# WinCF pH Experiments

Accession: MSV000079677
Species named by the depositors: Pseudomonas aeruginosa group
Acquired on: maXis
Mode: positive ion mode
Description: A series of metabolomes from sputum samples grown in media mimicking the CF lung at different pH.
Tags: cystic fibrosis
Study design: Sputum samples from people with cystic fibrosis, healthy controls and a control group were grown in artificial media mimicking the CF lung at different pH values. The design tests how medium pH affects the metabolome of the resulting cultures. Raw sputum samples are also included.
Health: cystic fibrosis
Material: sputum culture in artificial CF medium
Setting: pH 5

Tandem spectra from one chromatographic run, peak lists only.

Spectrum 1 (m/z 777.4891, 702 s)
125.092 142
187.130 207
221.140 135
251.158 135
260.162 292
267.178 147
279.189 140
294.280 130
346.203 155
351.251 145
376.381 145
415.385 155
452.337 127
491.423 137
494.572 477
495.562 332
495.658 192
496.526 175
510.559 999
511.558 207
523.561 227
524.585 147
540.631 212
641.515 677
642.509 455
644.525 170
774.657 165
775.537 140

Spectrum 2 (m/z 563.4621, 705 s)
58.896 435
177.111 408
190.129 415
193.081 387
195.108 401
202.185 428
227.198 381
230.153 523
256.267 408
260.160 360
268.299 401
282.275 673
296.291 408
301.290 367
309.372 381
343.220 415
426.262 503
473.460 381
506.561 578
508.505 387
518.559 360
522.539 360
522.565 537
560.464 618
560.553 408
561.365 551
561.541 381
563.462 999

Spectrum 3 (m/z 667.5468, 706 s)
121.060 119
130.102 129
160.941 131
166.165 125
207.170 127
212.210 119
221.222 111
234.194 166
247.235 135
252.266 243
253.278 174
264.269 550
265.270 140
279.283 123
283.260 324
297.279 402
311.286 222
312.310 144
316.836 113
413.267 115
510.561 208
511.565 150
512.576 172
600.578 115
648.637 115
665.230 172
665.613 115
667.548 999

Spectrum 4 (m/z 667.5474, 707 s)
133.088 127
148.980 117
161.139 127
217.115 129
233.973 135
254.245 115
255.240 168
258.277 113
262.256 125
264.268 714
265.276 158
282.277 306
283.271 195
292.295 199
297.276 293
304.307 131
309.122 119
309.272 117
311.295 378
374.809 117
508.552 117
510.351 135
510.560 267
511.559 121
561.300 115
618.597 123
619.397 150
667.552 999

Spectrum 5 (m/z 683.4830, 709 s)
124.086 109
125.134 98
180.089 145
216.922 96
243.211 96
252.277 124
264.268 101
293.180 118
303.226 100
317.279 101
319.219 107
351.229 107
351.333 152
368.410 105
418.985 103
454.110 133
458.372 118
480.843 107
495.458 111
503.347 103
511.560 156
546.502 98
615.376 98
615.495 999
616.500 766
618.511 111
663.464 107
680.711 103

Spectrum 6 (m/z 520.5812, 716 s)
120.989 206
124.085 329
163.002 258
182.127 240
193.007 225
239.237 232
240.267 262
252.276 273
256.286 281
264.269 539
268.296 573
280.262 225
282.278 228
282.322 262
286.311 217
296.328 206
357.206 277
382.446 232
428.406 258
444.812 243
467.278 232
474.447 236
488.446 213
505.537 236
506.562 270
507.721 236
518.366 217
520.575 999

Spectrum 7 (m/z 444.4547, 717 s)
100.048 84
110.092 93
124.086 131
149.045 85
163.145 78
167.991 84
173.126 103
174.011 80
198.147 84
203.130 97
203.987 104
205.041 78
237.178 84
267.125 80
278.249 78
280.159 87
284.329 80
329.174 76
355.098 118
355.135 65
362.951 76
386.340 87
387.208 89
415.335 76
441.315 72
442.272 131
442.401 131
444.454 999

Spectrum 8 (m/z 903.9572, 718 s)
101.107 28
133.083 27
193.008 25
237.081 27
276.874 25
282.200 28
288.316 27
288.934 27
327.987 26
355.071 41
372.071 35
418.331 30
419.336 24
433.401 35
450.175 25
452.483 999
453.487 371
453.843 24
454.491 123
454.538 34
508.576 35
509.583 23
510.565 57
511.563 34
512.563 24
532.404 29
538.612 44
764.599 31

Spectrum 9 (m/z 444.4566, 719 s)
91.053 89
107.085 68
109.102 86
121.067 112
132.099 76
138.910 68
167.104 81
176.211 89
184.985 70
193.011 74
202.175 71
209.104 68
213.086 81
248.848 79
253.210 96
254.169 68
291.192 71
321.215 83
338.392 73
343.177 109
346.270 93
365.440 100
387.260 77
403.300 84
405.263 77
442.409 273
442.447 92
444.455 999

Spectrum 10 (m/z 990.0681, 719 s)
104.109 38
124.089 39
248.992 28
273.105 27
283.279 43
284.954 32
285.958 30
323.048 27
324.941 27
352.893 35
370.856 28
447.295 28
452.484 52
476.538 27
495.573 55
510.561 49
521.576 29
524.581 29
536.573 42
537.587 44
538.166 33
538.539 35
538.593 999
539.594 359
539.726 45
540.599 142
554.572 35
630.623 28

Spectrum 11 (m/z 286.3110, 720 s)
111.117 105
121.098 103
143.095 121
146.059 281
147.071 239
172.137 128
173.098 207
174.054 222
175.063 999
176.077 186
179.141 117
186.056 371
186.101 124
187.059 107
187.086 105
188.071 306
189.076 209
200.070 153
212.098 155
213.081 138
213.112 115
214.094 103
216.123 105
227.089 124
228.099 124
229.115 136
231.120 145
284.170 105

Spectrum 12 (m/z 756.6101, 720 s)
97.972 153
149.050 141
161.022 157
179.983 139
184.074 458
206.891 146
214.219 153
226.955 148
236.231 157
263.245 127
264.267 157
265.270 139
300.257 136
302.130 160
304.179 139
306.242 136
311.303 127
387.875 143
474.479 136
494.561 251
510.552 134
539.611 132
546.592 136
688.626 999
689.623 219
690.607 139
711.564 141
753.829 230

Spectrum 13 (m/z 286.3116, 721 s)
146.059 222
147.070 366
167.079 139
169.102 117
171.025 122
174.059 119
175.062 999
176.063 127
183.066 144
186.054 760
187.064 263
188.071 239
189.077 168
199.063 166
200.071 178
201.125 141
202.086 253
202.110 117
207.054 168
216.094 134
217.104 129
225.093 127
227.161 110
229.104 129
240.238 141
245.156 102
255.321 129
284.291 146

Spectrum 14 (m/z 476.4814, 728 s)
110.070 146
121.100 103
124.087 153
135.005 140
140.106 110
149.099 126
162.056 94
164.119 144
179.141 94
212.237 96
237.106 89
268.239 117
272.961 94
278.191 126
279.086 130
293.248 98
343.719 94
374.183 114
387.280 128
390.184 121
410.047 117
430.374 119
431.278 126
433.170 151
439.365 96
442.671 126
470.195 117
476.483 999

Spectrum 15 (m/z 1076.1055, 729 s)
163.001 50
216.924 126
218.928 41
219.918 41
232.885 43
264.270 84
286.309 94
301.057 40
313.017 42
368.971 44
440.978 47
445.112 40
506.264 41
507.164 39
508.117 46
508.583 335
509.584 205
510.560 999
511.562 384
512.572 116
530.525 63
538.540 41
538.593 52
548.541 435
549.545 239
725.561 50
955.779 43
1073.973 40

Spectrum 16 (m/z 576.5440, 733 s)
124.086 404
140.901 328
148.987 363
149.026 333
151.097 323
192.852 298
206.250 308
209.129 368
255.232 999
255.265 555
267.051 293
280.262 353
282.322 343
304.268 328
305.111 323
313.311 343
321.242 373
321.306 318
347.294 353
371.241 323
438.297 343
520.578 338
533.494 394
573.592 343
574.449 272
574.488 399
574.561 565
576.543 928

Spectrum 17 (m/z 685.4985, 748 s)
111.980 120
135.113 84
140.084 132
148.985 114
151.149 88
167.037 116
297.240 135
301.205 158
306.290 109
317.213 101
318.246 99
355.072 107
358.252 111
363.262 118
369.352 116
442.406 90
510.552 93
512.562 139
538.608 92
596.611 86
597.519 97
617.511 999
617.609 88
618.516 269
619.509 170
682.650 122
682.723 95
683.621 147

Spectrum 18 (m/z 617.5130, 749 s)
103.075 69
111.098 74
133.085 81
138.094 97
163.110 72
165.106 81
177.114 79
207.228 76
239.142 76
247.214 95
249.130 65
264.275 76
265.278 66
292.245 93
308.231 62
313.274 72
337.264 70
347.299 85
352.374 93
368.330 64
373.195 64
446.409 72
510.567 65
529.262 77
529.422 66
576.552 88
615.570 106
617.516 999

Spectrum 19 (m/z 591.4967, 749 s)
124.087 144
139.082 96
147.065 138
151.098 100
174.056 115
196.066 136
246.084 117
262.251 157
262.276 132
264.272 272
282.316 92
283.266 96
287.190 117
308.296 230
319.230 136
328.343 117
456.227 113
492.548 109
507.750 98
510.559 100
532.528 94
545.412 125
549.649 94
588.525 188
588.620 159
589.539 268
589.600 119
591.499 999

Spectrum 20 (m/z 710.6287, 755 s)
137.094 115
173.075 86
186.009 92
188.118 110
205.077 100
239.213 100
246.143 115
248.212 104
260.951 89
327.223 102
358.242 91
379.206 86
424.092 107
454.509 165
480.753 92
511.585 95
523.604 110
539.602 140
560.609 100
561.357 91
577.546 128
643.532 999
644.536 288
644.663 87
645.523 125
645.632 87
668.925 102
710.628 369

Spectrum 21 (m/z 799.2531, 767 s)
117.092 106
130.097 109
176.069 85
177.009 78
196.136 72
205.046 83
206.904 74
207.138 86
218.948 77
260.166 128
261.171 83
286.303 77
287.316 83
288.203 83
289.243 81
341.025 97
359.923 92
381.230 78
385.277 86
391.294 89
512.552 80
512.591 91
522.598 999
523.602 461
578.599 75
607.594 97
672.636 78
769.693 74

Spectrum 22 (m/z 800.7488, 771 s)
132.095 85
178.990 108
180.066 69
184.070 60
185.139 80
205.005 68
205.076 57
205.128 80
208.952 57
260.165 69
288.202 69
294.246 65
332.234 94
454.941 64
510.567 68
511.566 62
522.595 999
523.599 190
526.208 65
528.353 61
578.511 74
588.556 62
600.498 69
606.568 58
617.507 125
641.632 57
644.529 102
769.682 68

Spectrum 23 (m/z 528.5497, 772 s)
120.982 63
123.079 48
132.113 49
137.129 48
165.093 54
175.117 58
211.095 55
260.168 57
268.304 59
270.319 45
272.304 106
273.288 45
288.316 98
296.330 44
378.868 55
400.331 49
421.492 56
452.295 46
507.559 72
509.530 46
523.725 46
524.613 57
525.602 999
525.692 59
526.306 53
526.598 326
526.675 50
528.550 195

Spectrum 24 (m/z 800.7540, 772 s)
135.002 106
179.101 106
181.056 119
210.079 108
260.155 88
264.268 95
267.110 97
271.268 91
273.190 113
278.197 104
280.096 115
281.128 91
293.180 113
424.722 100
461.164 88
510.561 174
511.570 137
522.406 108
522.538 88
522.598 999
523.601 753
524.535 111
524.608 371
524.662 142
595.097 110
617.530 170
641.677 91
797.687 95

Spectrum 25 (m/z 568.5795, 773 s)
125.134 90
139.074 98
243.121 101
255.127 102
260.165 187
264.268 170
265.250 120
266.287 78
268.297 91
283.316 109
284.210 80
284.301 98
287.311 94
298.312 112
313.273 235
313.351 86
327.227 82
455.250 96
479.493 98
506.589 102
507.571 110
521.576 83
524.453 78
525.929 104
534.538 98
565.525 80
566.628 131
568.581 999

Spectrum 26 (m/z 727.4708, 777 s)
98.921 134
120.964 160
123.033 125
124.049 153
132.102 139
134.993 125
143.852 144
163.000 125
164.116 151
184.080 149
206.888 132
223.122 120
337.277 137
375.240 137
403.184 141
454.503 160
522.597 125
523.202 122
591.494 999
592.497 362
593.513 343
606.552 228
627.546 132
641.616 129
687.455 122
723.658 160
724.849 134
725.693 216

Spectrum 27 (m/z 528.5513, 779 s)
111.119 89
113.087 89
139.110 115
193.010 127
241.293 89
258.270 75
269.307 69
272.320 71
283.323 115
286.320 105
305.206 71
307.189 79
330.157 75
343.225 83
374.301 68
379.182 71
407.206 91
411.376 72
483.379 100
507.564 74
525.454 81
525.607 999
525.671 108
526.390 76
526.607 403
526.679 72
526.768 99
528.550 389

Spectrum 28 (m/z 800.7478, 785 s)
111.094 229
123.116 96
158.119 104
165.109 106
184.073 407
191.082 122
206.891 104
216.932 120
237.023 110
260.173 90
266.850 106
277.156 94
352.907 90
419.991 110
499.169 91
515.018 93
522.596 999
522.665 91
523.597 333
620.312 102
621.426 104
622.624 98
662.615 98
685.637 110
703.611 93
745.479 138
796.483 98
798.627 101

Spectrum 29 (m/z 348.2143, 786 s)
73.017 43
107.056 46
119.005 54
124.085 51
144.150 45
148.087 409
149.089 43
150.094 50
159.015 53
165.114 105
178.121 50
190.091 53
190.119 48
191.082 45
196.074 50
206.138 97
208.093 71
225.107 61
229.024 45
229.148 51
230.140 999
231.141 185
248.150 80
250.138 52
290.117 45
330.120 45
334.178 49
346.340 44
